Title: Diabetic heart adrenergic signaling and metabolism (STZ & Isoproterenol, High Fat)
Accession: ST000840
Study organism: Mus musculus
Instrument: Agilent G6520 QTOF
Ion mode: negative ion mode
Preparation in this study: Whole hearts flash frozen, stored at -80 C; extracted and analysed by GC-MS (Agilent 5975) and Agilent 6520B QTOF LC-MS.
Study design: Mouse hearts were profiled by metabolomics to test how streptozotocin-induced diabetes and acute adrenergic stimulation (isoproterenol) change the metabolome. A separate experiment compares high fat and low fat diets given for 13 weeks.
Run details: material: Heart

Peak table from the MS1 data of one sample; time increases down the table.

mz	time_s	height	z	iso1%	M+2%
907.433	1596	7.1e2	-	-	-
763.359	1597	1.4e3	-	-	-
582.358	1597	1.4e3	-	-	-
274.058	1597	1.4e3	-	-	-
491.286	1597	1.1e3	-	-	-
875.429	1597	1.1e3	1	69	75
391.246	1597	1.1e3	-	-	-
794.403	1597	1.1e3	-	-	-
261.132	1597	8.8e2	-	-	-
804.382	1597	8.6e2	-	-	-
660.365	1597	8.1e2	-	-	-
905.443	1597	8.0e2	-	-	-
874.434	1597	7.4e2	-	-	-
789.365	1598	1.4e3	-	-	-
233.046	1598	1.3e3	-	-	-
419.259	1598	1.2e3	-	-	-
885.423	1598	1.2e3	1	59	-
965.456	1598	1.0e3	-	-	-
848.412	1598	9.4e2	-	-	-
911.439	1598	9.2e2	-	-	-
832.396	1598	9.2e2	-	-	-
304.172	1598	9.0e2	-	-	-
927.448	1598	8.7e2	-	-	-
923.438	1598	8.5e2	-	-	-
579.324	1598	8.4e2	-	-	-
546.314	1598	8.4e2	-	-	-
694.350	1598	8.3e2	-	-	-
859.405	1598	8.2e2	-	-	-
814.400	1598	8.0e2	-	-	-
905.426	1598	7.8e2	-	-	-
861.395	1598	7.7e2	-	-	-
707.359	1598	7.5e2	-	-	-
820.391	1598	7.4e2	-	-	-
513.297	1599	1.4e3	-	-	-
593.333	1599	1.2e3	-	-	-
939.440	1599	1.1e3	-	-	-
516.302	1599	1.1e3	-	-	-
728.367	1599	1.1e3	-	-	-
253.022	1599	1.0e3	-	-	-
795.388	1599	1.0e3	-	-	-
845.400	1599	1.0e3	-	-	-
751.354	1599	1.0e3	-	-	-
176.897	1599	9.4e2	-	-	-
803.393	1599	8.6e2	-	-	-
479.268	1599	7.9e2	-	-	-
1040.038	1599	7.8e2	-	-	-
478.295	1599	7.6e2	-	-	-
963.444	1599	7.4e2	-	-	-
268.904	1600	1.5e3	-	-	-
249.041	1600	1.2e3	-	-	-
806.368	1600	1.1e3	-	-	-
470.264	1600	1.1e3	-	-	-
849.416	1600	1.1e3	-	-	-
662.373	1600	1.1e3	-	-	-
638.350	1600	9.7e2	-	-	-
533.323	1600	8.0e2	-	-	-
851.396	1600	7.5e2	-	-	-
637.359	1601	1.5e3	-	-	-
847.411	1601	1.5e3	-	-	-
505.281	1601	1.4e3	-	-	-
717.376	1601	1.2e3	-	-	-
293.895	1601	1.2e3	-	-	-
819.393	1601	1.1e3	-	-	-
278.156	1601	1.1e3	-	-	-
769.383	1601	1.0e3	-	-	-
406.247	1601	1.0e3	-	-	-
486.263	1601	9.7e2	-	-	-
778.388	1601	8.4e2	-	-	-
766.372	1601	8.1e2	-	-	-
517.289	1602	1.2e3	-	-	-
414.255	1602	9.5e2	-	-	-
716.397	1602	8.8e2	-	-	-
464.280	1602	8.2e2	-	-	-
887.418	1602	8.0e2	-	-	-
611.343	1602	7.0e2	-	-	-
450.304	1603	1.4e3	-	-	-
290.908	1603	1.1e3	-	-	-
364.239	1603	1.0e3	-	-	-
361.192	1603	1.0e3	-	-	-
563.347	1603	8.7e2	-	-	-
590.339	1603	6.8e2	-	-	-
565.327	1604	1.3e3	-	-	-
365.227	1604	1.2e3	-	-	-
883.418	1604	1.0e3	-	-	-
177.036	1604	9.1e2	-	-	-
627.364	1604	8.7e2	-	-	-
753.386	1605	1.3e3	-	-	-
645.353	1605	1.2e3	-	-	-
270.901	1605	1.0e3	-	-	-
544.296	1605	9.5e2	-	-	-
593.345	1605	9.2e2	-	-	-
436.277	1605	9.0e2	-	-	-
405.014	1606	1.3e3	-	-	-
418.246	1606	1.3e3	-	-	-
419.265	1606	1.2e3	-	-	-
117.040	1606	1.2e3	-	-	-
195.020	1606	7.6e2	-	-	-
653.372	1606	7.4e2	-	-	-
575.316	1606	7.0e2	-	-	-
249.034	1607	1.4e3	-	-	-
663.348	1607	1.4e3	-	-	-
347.213	1607	1.2e3	-	-	-
530.322	1607	1.1e3	-	-	-
477.296	1607	1.0e3	-	-	-
678.220	1607	7.9e2	-	-	-
255.086	1607	7.3e2	-	-	-
485.269	1607	7.0e2	-	-	-
429.010	1608	1.4e3	-	-	-
275.109	1608	1.4e3	-	-	-
287.093	1608	1.3e3	-	-	-
452.998	1608	1.1e3	-	-	-
383.071	1608	1.0e3	-	-	-
137.938	1608	8.8e2	-	-	-
518.304	1608	7.6e2	-	-	-
457.293	1608	7.5e2	-	-	-
259.980	1608	7.0e2	-	-	-
610.357	1608	6.9e2	-	-	-
268.904	1609	1.3e3	-	-	-
447.024	1609	1.2e3	-	-	-
278.157	1609	1.0e3	-	-	-
959.972	1609	1.0e3	-	-	-
679.365	1609	8.6e2	-	-	-
511.293	1609	7.3e2	-	-	-
349.071	1610	1.1e3	-	-	-
465.274	1610	9.9e2	-	-	-
304.174	1610	9.6e2	-	-	-
391.258	1610	9.4e2	-	-	-
261.131	1610	7.2e2	-	-	-
209.937	1611	1.4e3	-	-	-
477.289	1611	1.2e3	-	-	-
619.343	1612	9.0e2	-	-	-
136.894	1612	8.3e2	-	-	-
138.940	1612	7.7e2	-	-	-
794.390	1612	7.1e2	-	-	-
531.294	1612	6.9e2	-	-	-
289.912	1613	1.1e3	-	-	-
230.919	1613	8.3e2	-	-	-
223.031	1613	7.2e2	-	-	-
352.861	1613	6.8e2	-	-	-
361.199	1613	1.2e3	-	-	-
177.044	1613	1.1e3	-	-	-
291.104	1613	8.1e2	-	-	-
314.912	1614	1.1e3	-	-	-
318.887	1614	9.1e2	-	-	-
828.993	1614	8.4e2	-	-	-
420.247	1614	7.5e2	-	-	-
471.272	1614	7.4e2	-	-	-
436.283	1614	6.9e2	-	-	-
492.301	1614	6.9e2	-	-	-
711.941	1615	7.8e2	-	-	-
671.345	1616	1.1e3	-	-	-
314.909	1616	9.8e2	-	-	-
431.275	1616	9.8e2	-	-	-
249.036	1617	1.4e3	-	-	-
491.278	1617	1.1e3	-	-	-
111.004	1617	8.5e2	-	-	-
608.376	1617	7.2e2	-	-	-
195.910	1619	1.3e3	-	-	-
270.904	1619	1.0e3	-	-	-
321.077	1619	9.0e2	-	-	-
235.114	1619	8.1e2	-	-	-
516.302	1619	7.2e2	-	-	-
253.017	1619	6.9e2	-	-	-
235.926	1620	8.0e2	-	-	-
185.155	1621	1.2e3	-	-	-
635.204	1621	1.0e3	-	-	-
347.097	1621	8.2e2	-	-	-
271.101	1622	1.5e3	-	-	-
959.982	1622	1.0e3	-	-	-
709.354	1622	9.7e2	-	-	-
237.132	1622	7.4e2	-	-	-
697.352	1623	8.4e2	-	-	-
321.195	1623	6.8e2	-	-	-
607.379	1624	1.1e3	-	-	-
177.042	1624	1.1e3	-	-	-
311.175	1625	7.6e2	-	-	-
304.169	1625	6.9e2	-	-	-
451.306	1626	1.1e3	-	-	-
517.283	1626	1.0e3	-	-	-
523.109	1626	1.0e3	-	-	-
711.349	1626	9.0e2	-	-	-
418.252	1626	8.7e2	-	-	-
311.116	1626	8.2e2	-	-	-
385.068	1626	8.1e2	-	-	-
649.212	1627	9.5e2	-	-	-
515.151	1627	6.8e2	-	-	-
501.274	1628	1.2e3	-	-	-
318.150	1629	1.0e3	-	-	-
274.056	1630	1.2e3	-	-	-
383.071	1630	1.1e3	-	-	-
261.131	1630	8.2e2	-	-	-
445.279	1631	1.3e3	-	-	-
675.375	1631	9.2e2	-	-	-
176.902	1632	1.4e3	-	-	-
337.903	1632	1.1e3	-	-	-
213.188	1633	1.4e3	-	-	-
462.286	1633	1.1e3	-	-	-
361.188	1633	8.9e2	-	-	-
659.201	1633	7.3e2	-	-	-
290.062	1633	7.2e2	-	-	-
